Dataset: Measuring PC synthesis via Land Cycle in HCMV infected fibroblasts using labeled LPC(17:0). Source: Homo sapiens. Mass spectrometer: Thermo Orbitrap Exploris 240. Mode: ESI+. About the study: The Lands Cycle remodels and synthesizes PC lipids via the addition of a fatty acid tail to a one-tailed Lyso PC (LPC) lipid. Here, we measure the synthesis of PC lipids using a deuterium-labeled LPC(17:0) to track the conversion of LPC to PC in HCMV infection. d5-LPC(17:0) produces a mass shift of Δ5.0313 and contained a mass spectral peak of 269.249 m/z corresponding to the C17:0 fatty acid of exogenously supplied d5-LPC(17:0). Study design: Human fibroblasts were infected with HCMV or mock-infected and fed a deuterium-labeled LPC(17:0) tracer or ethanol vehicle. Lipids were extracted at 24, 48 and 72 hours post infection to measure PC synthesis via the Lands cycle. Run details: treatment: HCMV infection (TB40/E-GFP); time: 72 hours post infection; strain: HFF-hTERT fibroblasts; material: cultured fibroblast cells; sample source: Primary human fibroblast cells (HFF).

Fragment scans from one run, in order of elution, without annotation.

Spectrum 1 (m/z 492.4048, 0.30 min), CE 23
peaks <- data.frame(mz = c(171.9589, 214.8812, 220.9009, 228.8861, 296.9312, 392.7903, 489.8589),
  intensity = c(9292, 8647, 8213, 8364, 10000, 9956, 7822))

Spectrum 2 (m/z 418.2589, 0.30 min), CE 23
peaks <- data.frame(mz = c(53.2243, 74.9893, 81.2056, 84.5585, 88.7067, 95.7013, 103.4420, 106.6892, 109.5457, 118.1842, 121.4169, 171.5310, 180.6819, 202.0655, 300.9195),
  intensity = c(5176, 4570, 6040, 5244, 5718, 4849, 4949, 5967, 5933, 5840, 5674, 4937, 5132, 10000, 5605))

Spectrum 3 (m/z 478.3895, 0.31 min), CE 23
peaks <- data.frame(mz = c(135.1714, 181.8867, 396.1909, 444.1150),
  intensity = c(8525, 9263, 9653, 10000))

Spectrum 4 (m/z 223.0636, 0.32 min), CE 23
peaks <- data.frame(mz = c(110.0503, 168.1163, 207.0326, 223.0634),
  intensity = c(836, 862, 1254, 10000))

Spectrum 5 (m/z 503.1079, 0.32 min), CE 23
peaks <- data.frame(mz = c(149.0448, 235.1196, 281.0512, 299.0616, 301.3723, 327.8413, 359.0291, 415.0360),
  intensity = c(1781, 1644, 2759, 10000, 1720, 1720, 2312, 7007))

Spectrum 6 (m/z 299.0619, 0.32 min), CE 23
peaks <- data.frame(mz = c(58.9149, 186.9700, 299.0623),
  intensity = c(4871, 5786, 10000))

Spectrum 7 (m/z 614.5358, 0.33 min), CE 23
peaks <- data.frame(mz = c(82.0707, 126.9130, 357.0673, 358.0688, 359.0687, 369.2999, 397.3327, 425.3626, 453.3915, 467.8102, 475.9749, 525.7753),
  intensity = c(2412, 2507, 7197, 5244, 5083, 2820, 6865, 10000, 4673, 2517, 3064, 2478))

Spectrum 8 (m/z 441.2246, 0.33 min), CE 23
peaks <- data.frame(mz = c(69.8973, 432.1830, 441.2243),
  intensity = c(776, 812, 10000))

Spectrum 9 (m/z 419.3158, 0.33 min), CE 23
peaks <- data.frame(mz = c(52.5074, 55.4961, 63.5810, 71.9362, 79.8232, 81.6515, 83.4277, 95.5694, 105.7597, 122.2442, 164.2592, 183.9780, 208.2364, 212.3602),
  intensity = c(7603, 7949, 8091, 7637, 7964, 8608, 7412, 7383, 8965, 8452, 8882, 10000, 9761, 8452))

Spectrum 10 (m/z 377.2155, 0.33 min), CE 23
peaks <- data.frame(mz = c(50.0378, 209.1171, 322.3199, 362.1711, 364.0860),
  intensity = c(5244, 10000, 5728, 5044, 6680))

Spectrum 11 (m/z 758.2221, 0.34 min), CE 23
peaks <- data.frame(mz = c(81.8712, 149.0451, 166.9879, 167.0560, 221.0849, 239.0954, 268.8688, 281.0511, 295.1037, 299.0617, 313.1147, 341.0208, 355.0713, 359.0290, 415.0370, 429.0881, 492.5850, 503.1069, 505.3559, 678.1819, 758.2191),
  intensity = c(512, 1470, 496, 1019, 1538, 2272, 523, 3933, 928, 10000, 664, 552, 3813, 3513, 3989, 6978, 486, 7739, 528, 665, 1125))

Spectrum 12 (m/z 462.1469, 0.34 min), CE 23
peaks <- data.frame(mz = c(65.8999, 67.9580, 69.9199, 345.6788, 375.8371, 411.6549, 442.7125),
  intensity = c(9517, 8809, 9966, 9028, 9380, 10000, 9072))
